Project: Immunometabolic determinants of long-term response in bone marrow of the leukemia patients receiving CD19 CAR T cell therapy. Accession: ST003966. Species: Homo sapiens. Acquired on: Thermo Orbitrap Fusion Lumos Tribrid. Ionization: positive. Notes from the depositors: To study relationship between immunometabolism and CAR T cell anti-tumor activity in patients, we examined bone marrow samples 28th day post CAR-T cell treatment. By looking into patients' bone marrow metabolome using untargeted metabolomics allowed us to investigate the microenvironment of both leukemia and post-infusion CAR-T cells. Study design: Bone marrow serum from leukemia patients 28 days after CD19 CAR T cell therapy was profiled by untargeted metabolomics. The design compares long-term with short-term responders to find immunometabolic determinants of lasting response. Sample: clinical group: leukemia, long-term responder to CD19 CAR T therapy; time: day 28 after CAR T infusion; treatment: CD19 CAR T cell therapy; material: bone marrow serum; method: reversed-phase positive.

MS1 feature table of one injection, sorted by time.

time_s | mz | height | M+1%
635 | 311.6617 | 2.2e6 | -
635 | 710.5157 | 1.3e6 | -
635 | 380.3370 | 9.0e5 | -
635 | 394.3163 | 8.9e5 | -
636 | 350.2900 | 1.1e6 | -
637 | 112.5195 | 1.5e6 | -
637 | 217.1047 | 1.4e6 | -
637 | 450.2180 | 8.7e5 | -
637 | 763.1246 | 7.8e5 | -
637 | 711.0172 | 7.4e5 | -
638 | 501.3941 | 2.1e6 | -
638 | 810.5998 | 1.8e6 | -
638 | 576.3230 | 1.5e6 | -
638 | 575.3240 | 1.2e6 | -
638 | 830.5668 | 9.4e5 | -
638 | 542.4071 | 8.6e5 | -
638 | 428.3370 | 7.5e5 | -
638 | 508.3395 | 1.6e6 | 39
638 | 284.9109 | 1.5e6 | -
638 | 615.4556 | 1.1e6 | 66
638 | 725.3018 | 1.1e6 | -
638 | 745.7140 | 9.0e5 | -
638 | 679.4481 | 8.9e5 | -
638 | 716.4946 | 8.7e5 | -
638 | 311.8960 | 8.1e5 | -
639 | 115.9641 | 3.4e6 | -
639 | 178.2893 | 2.4e6 | -
639 | 751.5169 | 1.2e6 | -
639 | 726.6655 | 9.0e5 | -
639 | 766.1276 | 8.5e5 | -
639 | 117.9697 | 8.5e5 | -
639 | 754.3183 | 7.8e5 | -
639 | 570.3552 | 9.7e5 | -
639 | 783.5686 | 8.9e5 | -
639 | 419.3149 | 8.4e5 | -
639 | 733.5067 | 8.2e5 | -
639 | 403.3572 | 7.3e5 | -
639 | 686.4774 | 7.2e5 | -
640 | 475.3780 | 9.0e5 | -
640 | 336.3260 | 7.8e5 | -
640 | 689.0042 | 7.8e5 | -
641 | 123.0803 | 3.9e6 | -
641 | 113.0167 | 2.6e6 | -
641 | 736.9096 | 1.1e6 | -
641 | 804.5521 | 9.6e5 | -
641 | 363.3106 | 8.6e5 | -
641 | 336.3109 | 3.5e6 | -
641 | 122.0964 | 3.1e6 | -
641 | 319.2844 | 2.8e6 | -
641 | 371.1011 | 2.5e6 | -
641 | 463.1306 | 2.5e6 | -
641 | 223.0638 | 2.4e6 | -
641 | 297.0826 | 1.8e6 | -
641 | 341.2663 | 1.5e6 | -
641 | 364.3422 | 1.4e6 | -
641 | 445.1202 | 1.3e6 | -
641 | 389.3413 | 1.2e6 | -
641 | 480.1569 | 1.2e6 | -
641 | 407.3523 | 1.0e6 | -
641 | 425.3633 | 1.0e6 | -
641 | 736.7095 | 9.0e5 | -
641 | 737.2626 | 7.7e5 | -
642 | 337.1472 | 3.3e6 | -
642 | 467.3729 | 3.0e6 | -
642 | 268.2455 | 2.9e6 | -
642 | 449.3626 | 2.0e6 | -
642 | 526.1051 | 1.9e6 | -
642 | 525.1069 | 1.6e6 | -
642 | 489.3560 | 1.5e6 | -
642 | 431.3522 | 1.2e6 | -
642 | 737.5104 | 1.0e6 | -
642 | 484.3997 | 7.6e5 | -
642 | 565.3178 | 7.3e5 | -
642 | 803.5984 | 2.4e6 | -
642 | 717.2973 | 1.7e6 | -
642 | 795.5470 | 1.4e6 | -
642 | 112.5195 | 1.3e6 | -
642 | 716.2973 | 1.2e6 | -
642 | 507.3657 | 8.8e5 | -
642 | 752.5253 | 7.4e5 | -
643 | 178.2896 | 2.3e6 | -
643 | 727.9021 | 1.1e6 | -
643 | 728.1038 | 9.9e5 | -
643 | 101.0116 | 9.3e5 | -
643 | 228.2323 | 8.8e5 | -
643 | 726.5040 | 7.2e5 | -
644 | 100.0141 | 1.8e6 | -
644 | 792.5430 | 1.2e6 | -
644 | 680.4728 | 1.1e6 | -
644 | 722.5004 | 1.1e6 | -
644 | 745.5141 | 8.5e5 | -
644 | 774.7331 | 8.2e5 | -
645 | 721.4942 | 1.0e6 | 72
645 | 718.8972 | 1.0e6 | -
645 | 775.5299 | 8.1e5 | -
645 | 746.5645 | 7.7e5 | -
645 | 719.0978 | 7.6e5 | -
645 | 393.3000 | 7.5e5 | -
645 | 493.3886 | 1.2e6 | -
645 | 757.5231 | 8.7e5 | -
